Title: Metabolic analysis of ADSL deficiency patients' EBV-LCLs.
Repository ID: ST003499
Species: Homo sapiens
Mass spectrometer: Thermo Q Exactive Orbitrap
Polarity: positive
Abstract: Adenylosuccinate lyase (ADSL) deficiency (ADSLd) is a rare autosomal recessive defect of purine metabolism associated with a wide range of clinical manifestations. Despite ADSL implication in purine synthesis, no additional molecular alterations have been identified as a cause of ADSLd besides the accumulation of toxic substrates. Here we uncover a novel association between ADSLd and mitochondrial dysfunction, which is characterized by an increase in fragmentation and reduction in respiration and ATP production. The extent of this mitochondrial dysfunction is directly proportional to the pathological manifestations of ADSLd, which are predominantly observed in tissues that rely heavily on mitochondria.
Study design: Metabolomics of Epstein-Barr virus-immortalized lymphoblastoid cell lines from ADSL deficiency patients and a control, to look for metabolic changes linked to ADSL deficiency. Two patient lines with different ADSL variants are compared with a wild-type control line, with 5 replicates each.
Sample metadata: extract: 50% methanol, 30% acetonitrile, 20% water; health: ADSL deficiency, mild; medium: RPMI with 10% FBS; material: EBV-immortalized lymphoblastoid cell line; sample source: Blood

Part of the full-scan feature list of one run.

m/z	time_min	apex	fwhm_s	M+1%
172.170	4.72	8.0e4	20	-
137.046	4.74	7.6e5	17	-
332.096	4.74	1.4e5	14	-
371.237	4.74	1.2e5	10	-
229.155	4.74	1.0e5	10	-
188.128	4.74	8.9e4	70	-
258.109	4.74	8.5e4	18	-
213.123	4.76	6.3e5	102	16
205.082	4.76	3.9e5	29	-
112.087	4.76	3.1e5	120	-
315.158	4.76	2.7e5	57	-
212.085	4.76	2.3e5	80	-
103.087	4.76	1.3e5	6	-
184.133	4.76	8.2e4	14	-
142.117	4.76	7.9e4	9	-
133.076	4.76	7.7e4	22	-
227.064	4.78	1.1e5	20	-
98.984	4.81	2.6e5	18	-
150.056	4.81	1.5e5	22	-
84.057	4.81	7.7e4	99	-
126.066	4.81	7.3e4	22	-
162.113	4.83	1.6e5	36	-
295.166	4.83	1.4e5	91	-
188.055	4.83	1.3e5	22	-
140.071	4.83	1.0e5	46	-
221.138	4.83	8.4e4	92	-
228.084	4.83	7.9e4	65	-
171.120	4.83	7.5e4	25	-
124.092	4.83	7.5e4	14	-
151.062	4.85	4.4e5	19	-
164.092	4.85	1.5e5	23	-
406.203	4.85	1.3e5	79	-
101.107	4.85	1.2e5	97	-
102.068	4.85	1.1e5	20	-
177.055	4.85	1.0e5	63	-
102.055	4.87	1.6e5	25	-
198.185	4.87	1.3e5	92	-
222.170	4.87	1.1e5	75	-
194.022	4.87	8.2e4	15	-
152.054	4.89	3.5e5	20	-
395.356	4.89	1.1e5	113	-
228.098	4.89	9.0e4	20	-
182.118	4.93	8.0e4	75	-
104.053	4.95	3.7e5	22	-
157.061	4.95	2.1e5	32	-
148.043	4.95	1.6e5	16	-
234.015	4.95	1.1e5	18	-
102.068	4.95	1.1e5	30	-
119.016	4.95	9.4e4	19	-
175.071	4.95	9.1e4	9	-
101.068	4.95	7.4e4	54	-
155.054	4.98	3.4e5	14	-
210.170	4.98	1.3e5	65	-
142.117	4.98	8.1e4	57	-
72.081	5.00	1.8e5	15	-
79.029	5.00	8.3e4	11	-
174.124	5.00	8.2e4	14	-
146.165	5.00	7.6e4	54	-
117.139	5.02	7.0e5	15	8
122.081	5.02	3.5e5	224	-
206.140	5.02	1.2e5	82	-
110.071	5.02	1.0e5	63	-
273.134	5.02	8.5e4	42	-
237.123	5.02	7.4e4	77	-
229.141	5.04	1.2e5	15	-
187.999	5.04	9.2e4	62	-
174.992	5.04	9.0e4	38	-
332.999	5.06	1.5e5	81	-
223.129	5.08	4.0e5	20	-
167.082	5.08	1.3e5	6	-
362.023	5.10	1.0e5	56	-
127.123	5.10	8.0e4	15	-
296.052	5.12	1.1e5	63	-
250.988	5.17	1.4e5	70	-
98.984	5.19	2.7e5	42	-
194.048	5.19	2.4e5	29	-
194.102	5.19	2.0e5	14	-
240.096	5.19	1.9e5	30	-
146.027	5.19	9.1e4	39	-
176.092	5.21	1.6e5	56	-
235.154	5.21	1.1e5	95	-
262.144	5.23	9.9e4	73	-
432.068	5.23	7.6e4	65	-
111.067	5.25	3.3e5	231	-
138.055	5.25	3.1e5	37	-
200.173	5.25	2.1e5	106	-
218.114	5.25	1.8e5	25	-
182.048	5.25	1.4e5	27	-
223.169	5.25	8.8e4	42	-
188.071	5.27	6.0e5	18	20
208.119	5.27	7.5e4	61	-
199.105	5.29	2.0e5	15	-
125.084	5.29	1.4e5	77	-
256.059	5.29	1.4e5	66	-
190.050	5.29	1.1e5	75	-
192.087	5.29	7.5e4	10	-
170.118	5.31	4.4e5	23	-
251.000	5.31	3.9e5	294	-
178.086	5.31	1.4e5	20	-
261.144	5.31	1.0e5	59	-
117.091	5.31	9.0e4	101	-
133.134	5.33	9.2e5	18	7
252.997	5.33	2.6e5	213	-
229.155	5.33	1.8e5	32	-
337.177	5.33	1.0e5	49	-
145.134	5.33	7.3e4	76	-
105.954	5.35	9.8e4	62	-
159.092	5.38	1.3e5	19	-
130.065	5.38	8.7e4	27	-
190.957	5.42	8.9e4	57	-
168.102	5.42	8.8e4	90	-
218.139	5.42	8.7e4	10	-
105.074	5.44	2.9e5	223	-
270.181	5.44	1.8e5	73	-
102.068	5.44	1.0e5	34	-
158.096	5.44	8.8e4	75	-
200.201	5.44	8.7e4	75	-
360.047	5.46	1.1e5	77	-
188.958	5.46	9.3e4	68	-
174.149	5.46	7.9e4	42	-
127.050	5.48	7.9e5	30	-
205.118	5.48	2.1e5	20	-
134.081	5.48	1.2e5	24	-
296.918	5.48	9.6e4	38	-
147.055	5.48	7.2e4	44	-
148.087	5.50	1.8e5	100	-
274.910	5.50	1.6e5	60	-
234.918	5.52	3.3e5	68	-
115.095	5.52	9.8e4	105	-
212.033	5.52	8.0e4	60	-
244.093	5.55	1.8e5	19	-
239.089	5.55	9.9e4	57	-
175.071	5.55	9.2e4	22	-
168.946	5.57	3.3e5	73	-
144.928	5.57	1.8e5	81	-
266.075	5.57	1.3e5	16	-
143.118	5.57	1.0e5	79	-
174.076	5.57	8.4e4	38	-
173.092	5.59	5.8e5	39	-
273.167	5.59	3.1e5	6	-
215.125	5.59	3.0e5	16	-
112.051	5.59	2.8e5	20	-
434.312	5.59	1.7e5	8	-
186.124	5.59	1.3e5	105	-
430.071	5.59	9.7e4	46	-
309.204	5.59	8.7e4	62	-
130.123	5.59	8.1e4	71	-
173.080	5.59	7.9e4	19	-
217.069	5.59	7.5e4	29	-
153.091	5.59	7.3e4	32	-
151.032	5.61	1.5e5	75	-
134.118	5.63	1.7e5	23	-
188.027	5.63	8.2e4	57	-
224.186	5.63	8.0e4	88	-
204.134	5.65	1.7e5	25	-
140.071	5.65	9.0e4	23	-
167.095	5.65	8.4e4	42	-
89.079	5.65	8.0e4	34	-
204.087	5.67	2.0e5	81	-
358.050	5.67	1.2e5	61	-
318.900	5.67	1.1e5	32	-
570.457	5.67	8.0e4	56	-
167.082	5.69	1.6e5	72	-
190.127	5.69	1.2e5	33	-
684.202	5.69	7.4e4	53	-
149.100	5.71	1.1e5	20	-
186.222	5.71	1.1e5	94	-
222.097	5.71	9.1e4	14	-
126.066	5.71	8.8e4	39	-
155.118	5.71	8.5e4	32	-
220.118	5.71	7.6e4	68	-
133.086	5.71	7.5e4	29	-
284.134	5.73	1.5e5	28	-
197.117	5.73	9.9e4	66	-
151.087	5.73	7.4e4	67	-
98.984	5.78	2.8e5	10	-
244.079	5.78	1.9e5	75	-
101.074	5.78	8.0e4	44	-
113.035	5.80	1.0e5	25	-
520.333	5.80	9.1e4	9	-
169.134	5.82	8.1e4	80	-
258.109	5.82	7.7e4	15	-
328.011	5.84	4.5e5	226	-
174.039	5.84	3.4e5	19	-
152.057	5.86	2.5e5	15	-
190.013	5.86	9.3e4	9	-
120.091	5.86	7.8e4	18	-
170.129	5.86	7.3e4	47	-
212.128	5.88	1.6e5	14	-
215.101	5.88	1.6e5	15	-
280.165	5.88	1.6e5	57	-
212.065	5.88	1.5e5	9	-
365.207	5.88	1.0e5	21	-
367.143	5.88	1.0e5	18	-
126.149	5.88	9.6e4	10	-
118.090	5.88	9.4e4	23	-
118.073	5.88	8.0e4	11	-
178.107	5.90	1.0e5	23	-
202.043	5.90	9.5e4	18	-
211.108	5.90	7.9e4	20	-
